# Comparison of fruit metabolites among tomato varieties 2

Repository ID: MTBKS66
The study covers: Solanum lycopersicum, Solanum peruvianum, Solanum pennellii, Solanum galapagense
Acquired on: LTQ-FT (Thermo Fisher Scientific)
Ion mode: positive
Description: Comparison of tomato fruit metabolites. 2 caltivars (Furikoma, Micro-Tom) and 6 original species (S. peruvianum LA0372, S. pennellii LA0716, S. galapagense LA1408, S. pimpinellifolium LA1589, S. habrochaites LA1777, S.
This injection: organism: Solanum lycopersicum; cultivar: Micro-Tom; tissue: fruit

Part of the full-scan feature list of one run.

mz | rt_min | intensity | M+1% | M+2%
964.628 | 54.86 | 1.2e4 | - | -
810.436 | 54.89 | 8.6e3 | - | -
143.060 | 54.89 | 5.0e3 | - | -
266.233 | 54.92 | 1.0e4 | - | -
714.579 | 54.92 | 8.9e3 | - | -
540.630 | 55.05 | 8.2e3 | - | -
540.604 | 55.08 | 3.3e4 | 83 | -
376.046 | 55.08 | 2.2e4 | - | -
382.030 | 55.08 | 2.0e4 | - | -
818.423 | 55.11 | 4.8e4 | - | -
1102.720 | 55.11 | 4.1e4 | - | -
415.199 | 55.11 | 3.2e4 | - | -
811.401 | 55.11 | 2.8e4 | 52 | -
570.327 | 55.11 | 2.8e4 | 83 | -
1080.558 | 55.11 | 2.7e4 | - | -
415.450 | 55.11 | 2.2e4 | - | -
1114.578 | 55.11 | 1.6e4 | 79 | -
1102.702 | 55.13 | 6.1e4 | - | -
553.262 | 55.13 | 6.0e4 | 81 | -
309.004 | 55.13 | 5.0e4 | - | -
1114.556 | 55.13 | 3.0e4 | 125 | -
810.377 | 55.13 | 3.0e4 | - | -
1495.753 | 55.13 | 2.0e4 | - | -
1361.266 | 55.13 | 1.9e4 | - | -
1101.663 | 55.13 | 1.8e4 | 70 | -
607.254 | 55.13 | 8.0e3 | - | -
553.268 | 55.16 | 4.0e4 | 122 | -
311.002 | 55.21 | 6.1e4 | - | -
641.275 | 55.21 | 7.5e3 | - | -
308.979 | 55.23 | 4.9e3 | - | -
267.951 | 55.26 | 4.0e4 | - | -
553.587 | 55.26 | 1.2e4 | - | -
811.456 | 55.26 | 8.9e3 | - | -
810.884 | 55.29 | 3.8e4 | - | -
570.317 | 55.29 | 5.4e3 | - | -
1217.510 | 55.29 | 4.5e3 | - | -
313.993 | 55.31 | 1.6e4 | - | -
612.292 | 55.31 | 9.9e3 | - | -
376.042 | 55.36 | 5.6e4 | - | -
265.956 | 55.36 | 4.3e4 | - | -
236.185 | 55.36 | 2.4e4 | - | -
810.450 | 55.39 | 1.7e4 | - | -
625.280 | 55.39 | 1.1e4 | - | -
1101.716 | 55.41 | 7.7e4 | - | -
818.418 | 55.41 | 5.1e4 | 113 | -
236.184 | 55.41 | 4.5e4 | - | -
1103.709 | 55.41 | 2.0e4 | - | -
534.941 | 55.41 | 1.7e4 | - | -
540.604 | 55.41 | 1.6e4 | - | -
1218.586 | 55.41 | 1.4e4 | - | -
821.410 | 55.41 | 1.1e4 | - | -
829.895 | 55.46 | 2.3e4 | - | -
1125.691 | 55.46 | 9.4e3 | - | -
818.395 | 55.46 | 7.9e3 | - | -
265.954 | 55.49 | 7.0e4 | - | -
1101.706 | 55.49 | 6.8e4 | - | -
810.380 | 55.49 | 5.4e4 | 66 | -
1217.561 | 55.49 | 2.5e4 | 85 | -
312.999 | 55.49 | 2.4e4 | - | -
269.948 | 55.49 | 2.0e4 | - | -
810.953 | 55.49 | 1.5e4 | - | -
810.344 | 55.49 | 9.9e3 | 88 | -
1118.736 | 55.51 | 1.6e4 | - | -
1140.663 | 55.51 | 1.3e4 | - | -
579.272 | 55.51 | 6.1e3 | - | -
610.316 | 55.51 | 4.5e3 | - | -
811.891 | 55.62 | 5.0e3 | - | -
267.951 | 55.74 | 5.5e4 | - | -
554.267 | 55.77 | 8.3e3 | - | -
153.999 | 55.77 | 4.2e3 | - | -
377.043 | 55.80 | 6.5e3 | - | -
1102.719 | 55.82 | 3.1e4 | - | -
553.602 | 55.82 | 2.0e4 | - | -
611.277 | 55.82 | 8.7e3 | - | -
309.987 | 55.82 | 5.0e3 | - | -
1495.773 | 55.85 | 9.1e3 | - | -
415.450 | 55.85 | 8.7e3 | - | -
1361.789 | 55.85 | 5.8e3 | - | -
1119.738 | 55.87 | 1.1e4 | - | -
1361.270 | 55.87 | 1.0e4 | - | -
818.395 | 55.87 | 6.1e3 | - | -
810.468 | 55.87 | 5.6e3 | 91 | -
311.963 | 55.87 | 3.4e3 | - | -
154.998 | 55.87 | 3.0e3 | - | -
236.180 | 55.87 | 3.0e3 | - | -
1217.581 | 55.90 | 1.4e4 | - | -
608.272 | 55.90 | 4.5e3 | - | -
1103.723 | 55.93 | 7.6e3 | - | -
610.263 | 55.95 | 9.6e3 | - | -
1114.574 | 55.95 | 8.0e3 | 122 | -
1218.581 | 55.98 | 1.3e4 | - | -
378.026 | 55.98 | 3.4e3 | - | -
376.040 | 56.00 | 5.0e4 | - | -
811.386 | 56.00 | 1.2e4 | - | -
379.039 | 56.00 | 1.1e4 | - | -
415.199 | 56.00 | 9.9e3 | - | -
310.998 | 56.00 | 7.2e3 | - | -
309.009 | 56.00 | 2.7e3 | - | -
235.179 | 56.08 | 2.3e4 | - | -
269.949 | 56.08 | 1.7e4 | - | -
810.397 | 56.11 | 5.7e4 | - | -
553.597 | 56.11 | 2.4e4 | - | -
570.328 | 56.11 | 2.0e4 | - | -
312.999 | 56.11 | 1.8e4 | - | -
376.034 | 56.11 | 6.6e3 | - | -
821.412 | 56.11 | 5.9e3 | - | -
810.845 | 56.11 | 4.0e3 | - | -
1217.557 | 56.14 | 2.6e4 | 78 | -
380.034 | 56.14 | 1.5e4 | - | -
1118.723 | 56.14 | 1.4e4 | - | -
1139.659 | 56.14 | 1.4e4 | - | -
1101.661 | 56.14 | 1.3e4 | 65 | -
609.241 | 56.14 | 1.2e4 | - | -
558.587 | 56.14 | 1.1e4 | - | -
1361.265 | 56.14 | 1.1e4 | - | -
834.916 | 56.14 | 1.1e4 | - | -
1217.509 | 56.14 | 8.0e3 | - | -
540.603 | 56.14 | 6.0e3 | - | -
810.378 | 56.16 | 4.0e4 | - | -
307.992 | 56.16 | 7.4e3 | - | -
1080.889 | 56.16 | 6.1e3 | - | -
415.450 | 56.19 | 8.6e3 | - | -
265.954 | 56.22 | 5.2e4 | 12 | 105
553.265 | 56.22 | 2.8e4 | - | -
812.427 | 56.22 | 2.4e4 | - | -
541.283 | 56.22 | 7.5e3 | - | -
376.034 | 56.22 | 6.9e3 | - | -
309.005 | 56.24 | 4.8e4 | - | -
610.244 | 56.24 | 2.9e3 | - | -
1125.695 | 56.27 | 7.0e3 | - | -
553.587 | 56.27 | 5.2e3 | - | -
1361.784 | 56.27 | 5.1e3 | - | -
611.278 | 56.29 | 8.7e3 | - | -
609.319 | 56.29 | 4.2e3 | - | -
308.009 | 56.32 | 3.2e3 | - | -
311.992 | 56.35 | 1.5e4 | - | -
1218.575 | 56.35 | 1.2e4 | 50 | -
309.005 | 56.37 | 4.4e4 | - | -
812.926 | 56.37 | 5.1e3 | - | -
378.031 | 56.40 | 7.9e3 | - | -
394.329 | 56.40 | 5.2e3 | - | -
610.315 | 56.40 | 3.1e3 | - | -
810.938 | 56.45 | 2.2e4 | - | -
1217.571 | 56.48 | 1.8e4 | - | -
265.954 | 56.51 | 5.3e4 | - | -
307.889 | 56.51 | 2.8e3 | - | -
553.252 | 56.56 | 7.9e3 | - | -
810.846 | 56.59 | 4.5e3 | - | -
266.958 | 56.61 | 5.2e3 | - | -
1140.666 | 56.64 | 9.2e3 | - | -
1080.564 | 56.64 | 7.5e3 | - | -
309.005 | 56.67 | 4.0e4 | - | -
558.588 | 56.67 | 5.4e3 | - | -
641.273 | 56.69 | 5.5e3 | - | -
1102.667 | 56.69 | 4.3e3 | - | -
818.392 | 56.69 | 4.2e3 | - | -
267.951 | 56.72 | 4.6e4 | - | -
1218.511 | 56.72 | 3.6e3 | - | -
811.557 | 56.72 | 2.8e3 | - | -
1101.707 | 56.74 | 5.6e4 | 71 | -
810.379 | 56.74 | 3.8e4 | - | -
1217.554 | 56.74 | 2.3e4 | - | -
1118.736 | 56.74 | 1.2e4 | - | -
1123.644 | 56.74 | 6.2e3 | - | -
610.245 | 56.74 | 5.4e3 | - | -
308.009 | 56.74 | 3.0e3 | - | -
376.042 | 56.77 | 4.2e4 | - | -
236.184 | 56.77 | 1.7e4 | - | -
558.924 | 56.77 | 5.2e3 | - | -
309.995 | 56.91 | 5.9e4 | - | -
